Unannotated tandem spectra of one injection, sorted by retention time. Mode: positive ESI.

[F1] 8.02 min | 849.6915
strong (>30%): 708.5973 791.6323
medium (5-30%): 184.0741 648.6402 662.6068 664.6189 666.6081 790.6135 832.7015
weak (<5%): 670.6600

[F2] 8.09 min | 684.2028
strong (>30%): 684.2017
medium (5-30%): 221.0849 341.0185 355.0706 429.0884
weak (<5%): 147.0670 207.0320 266.9993 281.0506 400.9847

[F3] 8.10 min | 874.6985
strong (>30%): 689.6429 816.6462
medium (5-30%): 184.0738

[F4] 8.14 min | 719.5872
strong (>30%): 719.5861
medium (5-30%): 59.0638 184.0729 578.5250 604.5373
weak (<5%): 184.0884 185.0779 282.2802 422.3276 659.5122

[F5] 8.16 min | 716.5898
strong (>30%): 339.2908 419.3148 421.3296 575.5643 597.4904 601.5265 699.5763
medium (5-30%): 184.0674 280.2583 575.4913

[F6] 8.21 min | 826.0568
strong (>30%): 807.6857
medium (5-30%): 262.2515 263.2571 627.6216 644.6246 645.6332 685.6203
weak (<5%): 644.6524 663.6490 817.6411

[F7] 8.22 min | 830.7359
strong (>30%): 650.6379 812.6882
medium (5-30%): 184.0743 264.2696 265.2729 620.6248 631.6223 632.6256 649.6297 668.6542

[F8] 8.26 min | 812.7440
strong (>30%): 632.6314 794.6835
medium (5-30%): 264.2683 282.2794 602.6229 614.6213 616.6374 650.6431
weak (<5%): 252.2690 368.3890

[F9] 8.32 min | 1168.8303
strong (>30%): 627.5330 1168.8341
medium (5-30%): 1133.7952 1151.8212
weak (<5%): 341.3064 605.5593 625.5466

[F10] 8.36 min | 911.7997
strong (>30%): 632.6321 794.6833 812.6971 911.7944
medium (5-30%): 264.2693 492.3718 493.3784 614.6266 650.6491 851.6508

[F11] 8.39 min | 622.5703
strong (>30%): 264.2692 339.2896 604.6022
medium (5-30%): 266.2846 282.2785 586.5947
weak (<5%): 252.2690 292.3004 574.5890 605.5545

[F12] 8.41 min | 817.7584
strong (>30%): 184.0735 185.0763
medium (5-30%): 186.0778 636.6508 637.6564 653.6581 654.6655 655.6673 799.6940 815.0927

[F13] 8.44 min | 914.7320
strong (>30%): 856.6761
medium (5-30%): 184.0733 635.6528 653.6605 815.7131
weak (<5%): 634.6508 652.6552 795.5773 831.6610 854.6617

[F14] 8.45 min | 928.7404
strong (>30%): 870.6918
medium (5-30%): 184.0740 928.7422
weak (<5%): 688.6313 845.6780 868.6207 869.6656

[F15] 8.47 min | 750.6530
strong (>30%): 88.1137 750.6529
medium (5-30%): 184.0734 361.2750 547.4755
weak (<5%): 390.2791 575.5048 609.5222 635.5757 635.6000

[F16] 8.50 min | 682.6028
strong (>30%): 384.3194 408.3189 409.3215 577.5079
medium (5-30%): 383.3124 385.3196 407.3153 410.3341 576.5057
weak (<5%): 575.5049

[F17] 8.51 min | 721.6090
strong (>30%): 606.5492 721.6039
medium (5-30%): 59.0626 704.5477
weak (<5%): 184.0695 184.0814 282.2809 422.3367 425.3637 602.4947

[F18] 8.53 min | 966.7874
strong (>30%): 282.2790 308.2943 587.5399 966.7808
medium (5-30%): 280.2644 561.5217 700.5284
weak (<5%): 589.5522 702.5289 726.5370

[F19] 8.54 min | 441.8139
strong (>30%): 321.2102
medium (5-30%): 379.2850 441.8163
weak (<5%): 86.0962 162.9599 163.0085 293.1714 319.1777 322.2127 322.2310

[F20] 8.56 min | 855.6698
strong (>30%): 714.6458 844.6766 855.6653
medium (5-30%): 184.0736 683.5920 807.5868 845.6796
weak (<5%): 504.3492 661.6088 713.6418

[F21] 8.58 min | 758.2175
strong (>30%): 758.2200
medium (5-30%): 281.0515 341.0184 415.0382 429.0889 503.1084
weak (<5%): 184.0720 221.0848 355.0685 420.3248

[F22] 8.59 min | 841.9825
strong (>30%): 184.0738 823.7111
medium (5-30%): 661.6667 679.6783 837.6851
weak (<5%): 264.2675 643.6597 660.6709 678.6803 838.6857

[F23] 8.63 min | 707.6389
strong (>30%): 407.3169 408.3199 409.3316 410.3354 602.5225
medium (5-30%): 184.0742 574.4891 601.5164 690.5769
weak (<5%): 433.3296

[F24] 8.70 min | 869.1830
strong (>30%): 184.0727 844.6766 845.6835 866.6566 867.6613 869.1747
medium (5-30%): 684.5983 685.6014 807.5875 809.5946

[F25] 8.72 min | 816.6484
strong (>30%): 675.6268 816.6570
medium (5-30%): 184.0739
weak (<5%): 185.0771 814.0630

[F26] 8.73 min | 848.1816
strong (>30%): 184.0737 185.0767
medium (5-30%): 186.0783 662.6114 844.6774 845.6923
weak (<5%): 124.9998 661.6090 663.6190 789.6191

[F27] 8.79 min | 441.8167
strong (>30%): 293.1783 321.2088 441.8116
medium (5-30%): 86.1012 181.0247 379.2867 407.3184
weak (<5%): 163.0130 166.0592 321.2693

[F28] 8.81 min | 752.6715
strong (>30%): 88.1138 752.6713
medium (5-30%): 361.2705 392.2933 549.4874 709.5087
weak (<5%): 164.0094 521.4460 589.5562 611.5551

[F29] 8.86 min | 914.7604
strong (>30%): 690.6468 879.7423 914.7579
medium (5-30%): 599.5040 617.5147 689.6399 856.6911 897.7505
weak (<5%): 597.4896 601.5092

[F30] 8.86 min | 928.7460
strong (>30%): 870.6942
medium (5-30%): 184.0734 868.6083 928.7476
weak (<5%): 825.5660

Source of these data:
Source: Mus musculus
This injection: enos background: +/+; health: diabetic; material: sciatic nerve; genotype: db/db
Data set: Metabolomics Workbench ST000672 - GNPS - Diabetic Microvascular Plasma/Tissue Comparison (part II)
